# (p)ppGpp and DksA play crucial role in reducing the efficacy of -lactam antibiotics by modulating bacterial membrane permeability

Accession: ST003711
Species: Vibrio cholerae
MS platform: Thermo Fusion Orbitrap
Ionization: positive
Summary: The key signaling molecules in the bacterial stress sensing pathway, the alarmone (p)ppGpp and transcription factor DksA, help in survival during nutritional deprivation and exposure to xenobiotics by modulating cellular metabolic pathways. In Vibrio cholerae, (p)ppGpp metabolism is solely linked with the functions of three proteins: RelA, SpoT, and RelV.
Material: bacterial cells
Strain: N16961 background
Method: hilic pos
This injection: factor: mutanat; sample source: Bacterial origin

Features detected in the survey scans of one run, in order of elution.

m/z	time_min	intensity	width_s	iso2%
444.9884	5.02	9.3e3	19	-
419.9668	5.02	8.6e3	27	-
839.2890	5.02	7.9e3	82	-
509.8733	5.02	7.2e3	27	-
398.9883	5.02	7.2e3	18	-
100.0758	5.02	6.0e3	75	-
203.1391	5.05	3.3e4	9	-
529.8760	5.05	3.2e4	9	-
545.8499	5.05	2.9e4	14	-
543.8527	5.05	2.5e4	12	-
243.1830	5.05	2.4e4	7	-
527.8787	5.05	2.0e4	14	-
469.9202	5.05	1.9e4	18	-
417.9694	5.05	1.9e4	27	-
619.7828	5.05	1.6e4	14	-
547.8471	5.05	1.5e4	14	-
603.8085	5.05	1.4e4	14	-
617.7853	5.05	1.3e4	12	-
531.8735	5.05	1.2e4	9	-
677.7413	5.05	1.2e4	12	-
246.1449	5.05	1.1e4	16	-
601.8114	5.05	1.1e4	12	-
688.4914	5.05	1.1e4	53	-
621.7799	5.05	9.8e3	12	-
693.7150	5.05	9.2e3	9	-
695.7128	5.05	9.0e3	14	-
679.7387	5.05	8.4e3	12	-
334.1610	5.05	7.7e3	12	-
513.9019	5.05	7.3e3	9	-
146.1176	5.05	7.1e3	12	-
340.2596	5.05	6.3e3	14	-
291.0700	5.05	5.9e3	20	-
473.9149	5.05	5.1e3	25	-
81.0449	5.05	5.1e3	21	-
717.5262	5.05	5.0e3	16	-
166.1227	5.08	5.3e4	5	-
340.7460	5.08	3.6e4	5	-
333.9857	5.08	2.3e4	11	-
314.2075	5.08	1.6e4	9	-
407.9184	5.08	1.6e4	11	-
318.0117	5.08	1.2e4	9	-
335.9830	5.08	1.2e4	9	-
605.8061	5.08	9.9e3	11	-
483.8481	5.08	9.3e3	9	-
192.1747	5.08	8.3e3	36	-
553.3690	5.08	7.9e3	39	-
675.7438	5.08	7.9e3	9	-
391.9443	5.08	6.5e3	7	-
465.8772	5.08	6.3e3	7	-
368.2416	5.08	5.1e3	16	-
304.2999	5.11	1.7e4	55	-
409.9155	5.11	1.3e4	12	-
346.1974	5.11	9.3e3	28	-
284.2949	5.11	6.0e3	62	-
817.7140	5.11	5.5e3	9	-
351.3300	5.11	5.4e3	21	-
115.0867	5.14	3.5e4	7	-
100.1122	5.14	2.7e4	7	-
470.5791	5.14	2.3e4	11	-
205.1183	5.14	2.2e4	9	-
238.1726	5.14	1.2e4	7	-
289.7771	5.14	8.4e3	50	-
167.0815	5.14	7.6e3	11	-
372.6585	5.14	7.0e3	7	-
482.5587	5.14	6.3e3	7	-
122.0965	5.14	5.8e3	9	-
437.6426	5.14	5.8e3	7	-
330.2024	5.14	5.6e3	11	-
271.8059	5.14	5.2e3	7	-
167.1179	5.17	1.8e4	7	-
139.9147	5.17	1.4e4	14	-
141.1638	5.17	9.1e3	66	-
304.7428	5.17	7.1e3	7	-
616.4473	5.17	6.8e3	7	-
236.1573	5.17	5.6e3	11	-
447.2445	5.17	5.0e3	11	-
144.1020	5.20	2.0e4	13	-
300.1918	5.20	1.6e4	11	-
134.1176	5.20	1.1e4	9	-
280.1625	5.20	7.1e3	147	-
282.2793	5.20	6.2e3	71	-
434.3127	5.23	5.9e4	7	-
156.0422	5.23	5.5e4	13	-
376.2596	5.23	5.2e4	7	-
274.2741	5.23	4.9e4	7	-
414.2155	5.23	4.5e4	7	-
472.3494	5.23	3.4e4	9	-
460.2694	5.23	2.8e4	5	-
738.5283	5.23	2.4e4	9	-
226.1914	5.23	1.8e4	7	-
764.5434	5.23	1.7e4	11	-
159.1128	5.23	1.5e4	20	-
691.5105	5.23	8.4e3	101	-
361.2083	5.23	5.2e3	11	-
176.1394	5.26	7.2e4	11	-
606.9760	5.26	6.2e4	7	-
380.9282	5.26	5.7e4	9	-
241.2036	5.26	5.6e4	7	-
470.8348	5.26	4.8e4	11	-
472.8321	5.26	4.4e4	9	-
